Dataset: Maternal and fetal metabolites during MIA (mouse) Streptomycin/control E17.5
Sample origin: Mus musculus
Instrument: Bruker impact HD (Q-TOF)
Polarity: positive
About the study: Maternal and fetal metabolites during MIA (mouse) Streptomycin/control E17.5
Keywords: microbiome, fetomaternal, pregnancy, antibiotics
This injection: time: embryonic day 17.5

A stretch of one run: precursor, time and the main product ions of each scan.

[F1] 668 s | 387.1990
mz = [76.9270, 80.9451, 90.9762, 115.9616, 163.1535, 164.9180, 181.9734, 218.9054, 283.1555, 294.1525, 298.8803, 330.9781, 342.1945, 379.7858, 381.8277, 385.2562, 387.1979]
intensity = [9, 14, 8, 7, 13, 9, 8, 9, 7, 13, 8, 6, 11, 7, 4, 47, 100]

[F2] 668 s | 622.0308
mz = [99.0868, 180.8737, 184.8865, 188.9065, 194.9916, 199.8861, 208.9073, 225.9276, 238.9279, 248.9646, 268.8573, 278.9655, 286.8051, 287.9513, 290.8257, 319.1725, 352.9383, 487.5204, 520.6685, 573.3676, 577.3850, 584.6061, 590.8873, 602.8985, 618.9443, 619.3593, 620.3799, 622.0286]
intensity = [7, 6, 14, 8, 7, 7, 6, 7, 6, 6, 6, 6, 6, 7, 6, 5, 11, 6, 6, 9, 6, 6, 9, 6, 6, 46, 17, 100]

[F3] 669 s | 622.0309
mz = [115.0685, 182.8731, 184.0699, 195.1455, 200.9698, 245.9409, 261.9103, 272.9420, 277.0700, 280.8506, 289.9395, 301.8073, 331.9593, 391.9736, 408.2643, 450.4701, 452.2157, 477.9860, 494.7411, 540.0117, 573.3563, 603.0338, 618.4177, 618.8929, 619.3735, 619.4701, 620.3721, 622.0312]
intensity = [8, 6, 7, 8, 6, 7, 6, 15, 6, 6, 22, 6, 12, 7, 8, 6, 6, 7, 6, 11, 11, 7, 8, 7, 59, 6, 20, 100]

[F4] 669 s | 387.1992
mz = [80.9474, 107.9641, 119.9764, 124.9316, 135.9268, 200.8590, 210.8865, 214.9503, 236.8989, 243.9672, 247.0897, 296.3062, 311.8055, 318.8089, 328.2185, 332.0395, 337.0623, 338.7196, 339.3391, 340.2663, 363.7736, 368.0636, 379.8238, 381.8235, 385.2571, 385.2841, 387.2030]
intensity = [10, 7, 9, 4, 3, 3, 4, 7, 4, 5, 4, 3, 3, 4, 4, 4, 7, 4, 3, 3, 3, 3, 5, 3, 31, 15, 100]

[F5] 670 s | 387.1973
mz = [80.9444, 95.0915, 118.9734, 130.9803, 133.0030, 143.9467, 162.9064, 220.8666, 236.1773, 255.0762, 259.0559, 275.1743, 281.8887, 284.8129, 313.7696, 333.8520, 336.3185, 339.3531, 341.1956, 344.7421, 345.8059, 352.2771, 354.8586, 363.8186, 383.8127, 385.2109, 385.2575, 387.1976]
intensity = [11, 8, 7, 11, 8, 8, 7, 9, 6, 10, 9, 7, 7, 7, 9, 11, 8, 8, 9, 7, 11, 8, 9, 10, 9, 12, 44, 100]

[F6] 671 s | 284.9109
mz = [80.9466, 81.0694, 134.9810, 147.0569, 176.9843, 192.0302, 195.0054, 203.8929, 210.8784, 211.8806, 214.8771, 220.8669, 222.8696, 230.8778, 242.2876, 243.8816, 251.9042, 256.8916, 257.1483, 257.8938, 261.8916, 262.8983, 263.8942, 264.8921, 267.2695, 279.9052, 281.9150, 284.9091]
intensity = [23, 12, 16, 20, 15, 14, 11, 13, 27, 14, 12, 10, 19, 20, 15, 35, 16, 23, 16, 11, 100, 10, 60, 18, 19, 60, 11, 10]

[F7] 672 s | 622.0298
mz = [80.9477, 104.1073, 175.1316, 190.8937, 195.0853, 284.8165, 289.8328, 309.9933, 336.8430, 355.3716, 379.2422, 389.2698, 400.7037, 444.7164, 455.9809, 468.8167, 473.0645, 473.2686, 475.9942, 492.6650, 510.9513, 559.6605, 573.3683, 573.6637, 619.2437, 619.3654, 620.3764, 622.0314]
intensity = [8, 9, 10, 15, 9, 19, 9, 9, 11, 9, 9, 12, 11, 9, 11, 9, 10, 9, 12, 9, 9, 8, 13, 9, 10, 94, 25, 100]

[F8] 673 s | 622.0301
mz = [111.0851, 117.0876, 122.0362, 190.9049, 191.9601, 213.0389, 226.9539, 227.9594, 246.9236, 265.9297, 272.9301, 284.8013, 287.9521, 309.9521, 351.2194, 413.2788, 416.7730, 438.7220, 457.9815, 477.9884, 539.9387, 540.0029, 573.3633, 619.2943, 619.3694, 620.3580, 620.4039, 622.0322]
intensity = [5, 4, 4, 9, 6, 4, 6, 4, 4, 4, 5, 6, 4, 4, 4, 5, 5, 5, 6, 5, 4, 5, 4, 7, 38, 11, 8, 100]

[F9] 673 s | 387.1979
mz = [80.9464, 82.9445, 93.0693, 137.1318, 167.0461, 174.0056, 176.9498, 182.8918, 212.8983, 216.9161, 218.9210, 232.0702, 284.8122, 301.1652, 305.9453, 314.7651, 339.3434, 341.2001, 385.2541, 385.2945, 387.1994]
intensity = [24, 17, 6, 9, 8, 7, 4, 7, 6, 6, 4, 9, 5, 7, 4, 8, 7, 23, 50, 6, 100]

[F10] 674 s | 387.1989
mz = [82.9412, 107.9604, 114.0887, 120.0439, 149.0943, 157.0676, 168.0811, 181.9874, 183.0990, 184.8910, 209.8985, 220.8704, 234.9091, 238.0196, 282.9291, 304.9815, 338.8363, 339.3425, 343.7822, 357.8036, 378.3770, 382.8199, 385.0663, 385.2581, 385.2962, 387.1956]
intensity = [9, 9, 10, 9, 12, 12, 18, 11, 10, 14, 16, 20, 7, 12, 9, 9, 8, 16, 15, 9, 7, 12, 10, 38, 6, 100]

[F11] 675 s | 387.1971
mz = [80.9466, 82.9404, 107.9630, 163.9021, 184.8829, 190.8968, 191.1427, 209.9073, 216.9311, 307.0439, 314.7699, 318.9648, 329.8852, 333.8196, 341.1943, 344.7649, 351.8183, 361.8762, 363.9332, 366.9965, 370.3156, 381.0603, 383.8014, 384.8931, 385.2504, 385.3222, 387.1971]
intensity = [7, 5, 5, 6, 6, 9, 4, 8, 4, 5, 4, 6, 6, 9, 18, 14, 7, 5, 7, 9, 6, 4, 6, 3, 42, 12, 100]

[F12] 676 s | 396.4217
mz = [184.0815, 184.8929, 200.8594, 221.9449, 234.0676, 242.8491, 256.2606, 260.0786, 284.2957, 330.9240, 354.9243, 354.9744, 357.7996, 369.0637, 369.1951, 380.2454, 392.7601, 394.3197, 394.3496, 396.4206]
intensity = [5, 6, 4, 2, 3, 3, 2, 4, 5, 4, 2, 3, 2, 3, 3, 5, 3, 3, 5, 100]

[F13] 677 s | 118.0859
mz = [76.9348, 118.0851]
intensity = [3, 100]

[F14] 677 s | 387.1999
mz = [80.9462, 82.9457, 119.9709, 135.0007, 252.0945, 279.0428, 331.1785, 341.2112, 344.2945, 349.7977, 352.1892, 365.7730, 384.3108, 385.2594, 387.1953]
intensity = [41, 10, 6, 9, 8, 9, 9, 5, 7, 6, 9, 10, 12, 52, 100]

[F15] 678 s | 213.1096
mz = [106.0566, 115.1188, 130.0856, 170.1882, 190.0009, 213.1107]
intensity = [10, 13, 24, 9, 6, 100]

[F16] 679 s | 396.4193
mz = [80.9426, 90.9764, 102.0908, 108.0785, 111.1194, 132.9818, 144.1395, 159.0541, 173.0089, 183.9601, 184.8904, 190.0086, 208.9104, 209.0963, 230.0018, 239.0474, 283.2444, 300.8098, 331.0859, 339.1930, 345.6970, 348.2371, 355.8027, 361.8044, 377.3262, 384.8004, 392.0592, 396.4209]
intensity = [4, 4, 5, 7, 6, 5, 5, 6, 6, 4, 4, 5, 4, 6, 5, 4, 4, 4, 6, 4, 4, 4, 5, 5, 7, 4, 4, 100]

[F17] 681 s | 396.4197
mz = [90.9782, 115.9644, 132.9797, 135.1131, 144.1367, 158.9644, 172.1688, 184.0728, 190.8982, 200.2010, 215.9393, 228.0526, 242.8392, 265.1263, 285.1283, 331.1586, 349.8439, 353.7766, 354.9945, 394.2197, 396.4248]
intensity = [6, 4, 7, 6, 27, 5, 13, 5, 13, 4, 8, 7, 3, 5, 5, 7, 8, 9, 10, 5, 100]

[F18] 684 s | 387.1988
mz = [80.9473, 117.9593, 151.9409, 163.9291, 180.8651, 184.8884, 203.0671, 205.0814, 209.0291, 256.9105, 257.1342, 266.1782, 311.8110, 316.8576, 319.1181, 352.8353, 384.3091, 385.2536, 385.2904, 387.1963]
intensity = [7, 10, 10, 8, 11, 9, 7, 8, 11, 11, 10, 9, 12, 5, 10, 10, 10, 44, 20, 100]

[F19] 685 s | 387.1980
mz = [82.9438, 162.9060, 163.9651, 174.0045, 182.8968, 217.0532, 218.0752, 218.9184, 220.9655, 221.0768, 244.9922, 254.9807, 270.9685, 273.0057, 300.9277, 310.8162, 311.8144, 326.9644, 341.1895, 349.2628, 352.7826, 353.0700, 362.9879, 372.1033, 385.2127, 385.2511, 385.3098, 387.2035]
intensity = [16, 6, 8, 7, 6, 6, 6, 6, 5, 11, 6, 6, 7, 6, 5, 6, 7, 7, 9, 8, 6, 6, 6, 7, 5, 35, 7, 100]

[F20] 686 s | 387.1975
mz = [80.9477, 82.9456, 105.0970, 137.0582, 145.9930, 184.8613, 189.9845, 190.9971, 220.8648, 260.9464, 278.8219, 288.8514, 299.0937, 299.1465, 304.8510, 341.0381, 341.1822, 342.7705, 344.7684, 345.0174, 364.9886, 368.7061, 385.2503, 385.2916, 385.3611, 387.1973]
intensity = [35, 26, 8, 12, 5, 8, 9, 9, 9, 9, 6, 7, 9, 5, 13, 10, 5, 23, 8, 7, 9, 13, 55, 38, 8, 100]

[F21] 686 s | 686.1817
mz = [87.0443, 135.9669, 173.0784, 190.9122, 223.0607, 225.0436, 226.0507, 281.0541, 284.8154, 285.0096, 297.0868, 299.0616, 337.0696, 339.0211, 355.0736, 356.0177, 356.0693, 357.0662, 358.8376, 359.0276, 371.0946, 372.1012, 384.7474, 410.3417, 429.0872, 430.0837, 568.6361, 686.1831]
intensity = [15, 16, 15, 14, 33, 62, 23, 30, 19, 33, 33, 87, 16, 16, 100, 18, 26, 21, 16, 19, 59, 27, 14, 14, 35, 14, 15, 17]

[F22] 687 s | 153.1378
mz = [111.0546, 111.0936, 138.9863, 153.1387]
intensity = [5, 12, 11, 100]

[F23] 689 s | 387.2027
mz = [80.9466, 136.9745, 184.8858, 190.8803, 190.8999, 217.0931, 225.0483, 232.0404, 241.2439, 248.9121, 255.0906, 255.2073, 268.0269, 278.8031, 287.1165, 341.1857, 342.1924, 362.8636, 365.2443, 370.9712, 385.1255, 385.1833, 385.2603, 385.2970, 387.1971]
intensity = [29, 11, 11, 7, 5, 8, 5, 7, 11, 6, 8, 8, 7, 6, 5, 5, 6, 5, 6, 8, 9, 7, 67, 14, 100]

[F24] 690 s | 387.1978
mz = [80.9481, 82.9428, 133.0316, 184.8751, 196.1732, 196.9994, 216.9218, 218.0885, 220.8666, 222.8458, 244.0896, 282.8123, 301.1476, 339.1641, 339.3511, 342.7810, 344.8373, 358.8822, 360.7928, 363.8191, 380.7215, 382.7659, 382.8120, 384.2682, 385.2131, 385.2573, 385.2823, 387.2006]
intensity = [15, 5, 10, 9, 6, 6, 5, 7, 6, 6, 10, 8, 5, 7, 7, 18, 7, 8, 7, 9, 6, 8, 6, 6, 15, 54, 27, 100]

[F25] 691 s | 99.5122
mz = [88.0206, 97.0088]
intensity = [26, 100]

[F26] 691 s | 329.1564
mz = [132.9814, 133.9319, 135.9700, 160.9084, 162.9040, 179.9735, 180.1646, 211.8857, 221.8670, 222.8738, 230.8663, 230.8886, 240.2672, 240.8740, 247.8800, 263.8886, 264.8410, 267.8826, 279.9030, 281.9011, 286.9062, 293.1956, 300.0415, 304.9142, 326.9109, 327.1742, 327.2223, 327.3773]
intensity = [37, 35, 26, 21, 41, 23, 29, 39, 26, 23, 27, 27, 28, 18, 27, 77, 29, 21, 23, 100, 28, 45, 32, 22, 22, 32, 29, 24]

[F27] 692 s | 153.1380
mz = [95.0264, 115.9641, 153.1366]
intensity = [8, 8, 100]

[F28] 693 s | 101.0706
mz = [98.0087, 101.0693]
intensity = [20, 100]

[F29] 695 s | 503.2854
mz = [96.9231, 140.0634, 184.8790, 196.0033, 200.9460, 213.0592, 219.0016, 219.9184, 250.2669, 290.8279, 292.9586, 293.2052, 333.1584, 334.9731, 336.8802, 340.9515, 364.2122, 364.8751, 367.2025, 396.1407, 399.2439, 436.3633, 442.3004, 453.9695, 457.2780, 477.4156, 501.3312, 503.2826]
intensity = [7, 8, 11, 7, 8, 11, 7, 10, 13, 9, 10, 8, 7, 8, 11, 7, 7, 7, 9, 7, 14, 8, 10, 10, 15, 8, 23, 100]

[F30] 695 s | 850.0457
mz = [115.0712, 134.9906, 216.9540, 245.9332, 256.8260, 268.0472, 292.9345, 313.9221, 410.7579, 431.9510, 516.5350, 563.9539, 620.7518, 635.9080, 651.0851, 655.9963, 756.9994, 762.4812, 762.5229, 764.5698, 805.5161, 807.9976, 809.0078, 809.0333, 811.9184, 814.6384, 845.5887, 850.0421]
intensity = [5, 5, 6, 8, 5, 5, 5, 6, 8, 7, 5, 5, 7, 7, 5, 5, 5, 5, 6, 5, 13, 100, 7, 10, 8, 6, 8, 37]

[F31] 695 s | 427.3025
mz = [80.9463, 118.9742, 128.9552, 168.0144, 181.0433, 189.1299, 198.8632, 224.1314, 225.1117, 244.8447, 258.8183, 263.0807, 284.7990, 304.7222, 312.8362, 320.7893, 343.8121, 345.8076, 357.7866, 360.7028, 369.1255, 380.7975, 402.8037, 406.7815, 425.2805, 425.3124, 425.3842, 427.3020]
intensity = [9, 21, 9, 16, 10, 9, 9, 13, 8, 12, 9, 10, 13, 9, 8, 12, 10, 8, 8, 9, 14, 15, 8, 18, 8, 13, 9, 100]

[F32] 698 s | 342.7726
mz = [80.9472, 140.9579, 162.9118, 174.9540, 184.8866, 242.8457, 257.0591, 283.0089, 284.7764, 284.8167, 295.9271, 302.9595, 340.3405, 341.1904, 341.2289]
intensity = [15, 10, 16, 16, 9, 14, 8, 12, 12, 10, 17, 8, 8, 22, 100]

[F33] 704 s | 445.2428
mz = [80.9473, 186.8925, 216.0168, 242.8474, 244.8402, 257.0298, 262.1357, 278.9614, 295.8475, 344.7911, 357.1948, 358.7503, 360.7763, 370.3814, 385.7465, 399.2351, 402.7219, 402.8921, 403.8359, 416.0940, 427.3587, 443.1861, 443.2413, 443.2911, 443.3259]
intensity = [17, 27, 24, 67, 25, 12, 22, 21, 29, 17, 15, 24, 10, 27, 16, 90, 25, 11, 16, 39, 10, 19, 13, 16, 100]

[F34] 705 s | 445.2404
mz = [80.9531, 82.9435, 140.9586, 144.9975, 149.1255, 162.8810, 165.0186, 181.0250, 184.8858, 217.0591, 218.8504, 224.0467, 242.8518, 244.8518, 258.8860, 264.0738, 299.8369, 310.9044, 311.1851, 341.1923, 346.1177, 357.8555, 386.3392, 443.1003, 443.2473, 443.3427, 443.4157, 445.2372]
intensity = [18, 10, 10, 11, 12, 7, 7, 8, 7, 7, 8, 10, 11, 8, 9, 9, 7, 11, 8, 10, 11, 7, 12, 7, 7, 37, 7, 100]

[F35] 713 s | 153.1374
mz = [91.9625, 110.0732, 111.0665, 125.0704, 125.0835, 133.9276, 135.9301, 153.1376]
intensity = [8, 7, 6, 9, 7, 6, 22, 100]

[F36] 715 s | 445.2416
mz = [87.0572, 90.9746, 107.9656, 123.0556, 125.9769, 132.9931, 140.0701, 146.1009, 162.9930, 184.8926, 227.0703, 242.8471, 276.8038, 280.7648, 280.8244, 284.8161, 293.8869, 296.8766, 325.7987, 332.8362, 399.2060, 399.2297, 400.2321, 410.8498, 426.3189, 443.3184, 443.4128, 445.2399]
intensity = [6, 7, 6, 9, 8, 7, 7, 9, 6, 6, 7, 9, 6, 6, 8, 10, 8, 5, 6, 5, 6, 8, 6, 6, 6, 30, 7, 100]

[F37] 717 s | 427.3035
mz = [80.9474, 90.9744, 125.1324, 138.9063, 142.0758, 163.1462, 177.0089, 184.8873, 185.8890, 190.8956, 207.0134, 208.8860, 210.8215, 218.8537, 251.8950, 255.9751, 265.1393, 286.9873, 293.1797, 342.7863, 355.8063, 355.8297, 361.8425, 382.2586, 383.3457, 409.1989, 425.4473, 427.3024]
intensity = [6, 13, 5, 6, 5, 5, 4, 15, 6, 5, 5, 4, 7, 6, 4, 5, 4, 5, 6, 5, 6, 12, 5, 5, 7, 5, 8, 100]

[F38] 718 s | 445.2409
mz = [80.9453, 89.0553, 125.9726, 131.0313, 140.0678, 146.9058, 158.9657, 162.9057, 176.0263, 191.8965, 208.9099, 217.9230, 226.9636, 242.8281, 256.9615, 284.8152, 289.2501, 353.2309, 385.1880, 396.8076, 399.2491, 400.2474, 400.7400, 437.9827, 443.2341, 443.2956, 443.3312, 445.2426]
intensity = [10, 8, 8, 10, 14, 7, 12, 12, 10, 7, 7, 7, 15, 7, 7, 9, 9, 7, 13, 7, 7, 13, 6, 9, 7, 21, 24, 100]

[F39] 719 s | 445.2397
mz = [80.9464, 82.9429, 112.0018, 125.9797, 132.9850, 140.9064, 184.0778, 184.8907, 220.9520, 242.8474, 279.1096, 280.8047, 304.8150, 304.9435, 342.7586, 352.8337, 384.9127, 385.0876, 387.0010, 387.2069, 391.2027, 398.9079, 399.2241, 402.9604, 442.8740, 443.2383, 443.3299, 445.2415]
intensity = [7, 5, 9, 7, 5, 5, 6, 5, 5, 12, 10, 6, 7, 7, 6, 5, 6, 7, 8, 8, 7, 6, 15, 4, 9, 5, 15, 100]

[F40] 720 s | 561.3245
mz = [80.9461, 117.0864, 179.9784, 190.8989, 192.9104, 256.9678, 279.1499, 299.3072, 303.0734, 310.2889, 311.3032, 344.7719, 345.7254, 368.7863, 388.9308, 394.8386, 398.9795, 400.7229, 421.1855, 457.2858, 458.8430, 514.7341, 515.3228, 543.3514, 558.3736, 559.3835, 559.5265, 561.3234]
intensity = [6, 8, 8, 5, 5, 6, 7, 9, 8, 5, 8, 6, 7, 8, 8, 6, 6, 8, 8, 14, 8, 5, 29, 5, 8, 100, 28, 79]

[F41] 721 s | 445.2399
mz = [80.9464, 82.9443, 90.9745, 115.9644, 133.0863, 169.9611, 177.1281, 180.9822, 184.8915, 198.8601, 242.0940, 245.1130, 258.0909, 287.0858, 306.8854, 333.1875, 341.1937, 353.0853, 354.2352, 361.2704, 366.9637, 379.8245, 399.2384, 402.7327, 425.2368, 443.0470, 443.3349, 445.2400]
intensity = [7, 6, 5, 5, 4, 4, 5, 6, 6, 3, 4, 4, 4, 4, 4, 4, 5, 6, 5, 4, 4, 4, 22, 3, 6, 5, 9, 100]

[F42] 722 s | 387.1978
mz = [80.9478, 82.9443, 90.9775, 120.0424, 124.1203, 127.1108, 140.0675, 178.8795, 184.8889, 189.0199, 217.0834, 238.8664, 256.9286, 282.8203, 338.1264, 338.8491, 339.2615, 340.3525, 341.1865, 342.7615, 346.9871, 347.9834, 361.8228, 380.8245, 385.1308, 385.1781, 385.2561, 387.1985]
intensity = [35, 7, 16, 6, 7, 10, 6, 7, 17, 11, 8, 9, 7, 6, 5, 6, 5, 7, 12, 6, 4, 5, 6, 6, 7, 7, 40, 100]

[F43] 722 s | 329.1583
mz = [80.9503, 90.9755, 124.0865, 162.8858, 162.9044, 180.9169, 188.0333, 190.9066, 208.9905, 212.8869, 232.8611, 240.2353, 245.8763, 248.9015, 254.9075, 263.8946, 264.8837, 265.8807, 269.0127, 280.9050, 281.9130, 283.1549, 284.8105, 286.0332, 306.9100, 325.9176, 327.1585, 329.1577]
intensity = [14, 8, 9, 10, 15, 8, 9, 11, 8, 6, 7, 8, 10, 9, 7, 33, 8, 14, 14, 7, 14, 11, 13, 5, 10, 8, 8, 100]

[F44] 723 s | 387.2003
mz = [80.9445, 81.0950, 82.9437, 96.9194, 134.0253, 140.0620, 177.0139, 184.8867, 185.8835, 216.9203, 248.9723, 284.8172, 302.7563, 302.8304, 317.8855, 341.0473, 341.1990, 342.7756, 349.9797, 357.7879, 377.9354, 385.2485, 385.3191, 387.1978]
intensity = [4, 2, 4, 4, 9, 5, 7, 5, 4, 3, 7, 6, 7, 4, 3, 5, 11, 4, 5, 5, 8, 50, 9, 100]

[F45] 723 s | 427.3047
mz = [123.0782, 162.9986, 163.1097, 178.9943, 187.0093, 198.8642, 199.0550, 200.1956, 243.2556, 252.9372, 258.8424, 258.8930, 262.8525, 286.3035, 286.9827, 301.0102, 302.8159, 312.8294, 369.1686, 372.2237, 379.8148, 386.9662, 424.4516, 425.2432, 425.2948, 425.3366, 425.4445, 427.3048]
intensity = [8, 7, 5, 10, 6, 12, 4, 6, 6, 5, 6, 5, 6, 6, 9, 7, 8, 5, 6, 8, 6, 6, 6, 4, 15, 8, 10, 100]

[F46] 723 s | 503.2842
mz = [77.9891, 80.9499, 96.9205, 119.9574, 162.9073, 165.9176, 168.0692, 178.8787, 244.8306, 244.9212, 252.1328, 284.8066, 286.8112, 327.8270, 332.9990, 336.9866, 343.2005, 349.2514, 401.2079, 417.1722, 430.7519, 445.2459, 457.2691, 460.2762, 461.3893, 462.8797, 501.3378, 503.2821]
intensity = [6, 12, 5, 8, 4, 7, 4, 5, 6, 6, 6, 5, 5, 6, 11, 5, 5, 6, 5, 5, 7, 4, 19, 6, 7, 5, 9, 100]

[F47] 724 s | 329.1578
mz = [83.0872, 90.9738, 96.0223, 117.9598, 118.9633, 162.9090, 180.9996, 220.8876, 222.8625, 228.9014, 230.8847, 240.8670, 245.8799, 246.1160, 248.8556, 263.8936, 272.9768, 277.0157, 281.8859, 283.1434, 285.1166, 286.9175, 286.9924, 304.8929, 311.1469, 327.1770, 327.2425, 329.1612]
intensity = [8, 24, 11, 7, 10, 8, 8, 12, 7, 14, 10, 7, 8, 8, 9, 34, 10, 9, 10, 18, 8, 7, 7, 10, 9, 7, 11, 100]

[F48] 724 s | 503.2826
mz = [107.9690, 108.9476, 128.9532, 140.0700, 150.9722, 169.0807, 182.9526, 184.8898, 238.9043, 240.0745, 287.1290, 288.8654, 291.0645, 297.0858, 298.1572, 341.2092, 342.8590, 346.0162, 377.0202, 399.2225, 400.7307, 402.7382, 444.1172, 457.2777, 459.6954, 465.0257, 501.3357, 503.2875]
intensity = [13, 7, 11, 7, 12, 7, 7, 14, 9, 7, 8, 9, 7, 9, 8, 8, 8, 8, 8, 7, 10, 9, 7, 22, 9, 8, 38, 100]

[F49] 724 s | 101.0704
mz = [89.0032, 98.0099, 99.0106, 101.0714]
intensity = [3, 11, 6, 100]

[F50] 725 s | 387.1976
mz = [80.9501, 82.9442, 99.0123, 129.1062, 184.8892, 190.8937, 216.9157, 218.8755, 232.9622, 237.1162, 244.8521, 254.2119, 254.9634, 256.9111, 265.8817, 282.8303, 292.8559, 328.8162, 338.9781, 341.1786, 341.2093, 342.0638, 342.1963, 347.3047, 385.2289, 385.2605, 385.3434, 387.2011]
intensity = [10, 12, 15, 8, 11, 18, 7, 8, 10, 7, 8, 8, 7, 7, 9, 10, 8, 8, 11, 10, 17, 8, 13, 10, 13, 100, 13, 98]

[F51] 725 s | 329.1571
mz = [115.9613, 169.1179, 184.8906, 216.8873, 230.8932, 235.8965, 236.8922, 237.8921, 245.8762, 248.8926, 258.8846, 260.8794, 262.8910, 263.8632, 263.8893, 265.8871, 267.8830, 283.1522, 284.1585, 284.8240, 285.1573, 304.9171, 307.0082, 310.8295, 311.3003, 325.9930, 327.1742, 329.1581]
intensity = [8, 10, 10, 8, 9, 12, 10, 14, 8, 9, 11, 8, 10, 8, 21, 15, 11, 10, 10, 16, 11, 18, 13, 16, 8, 11, 9, 100]
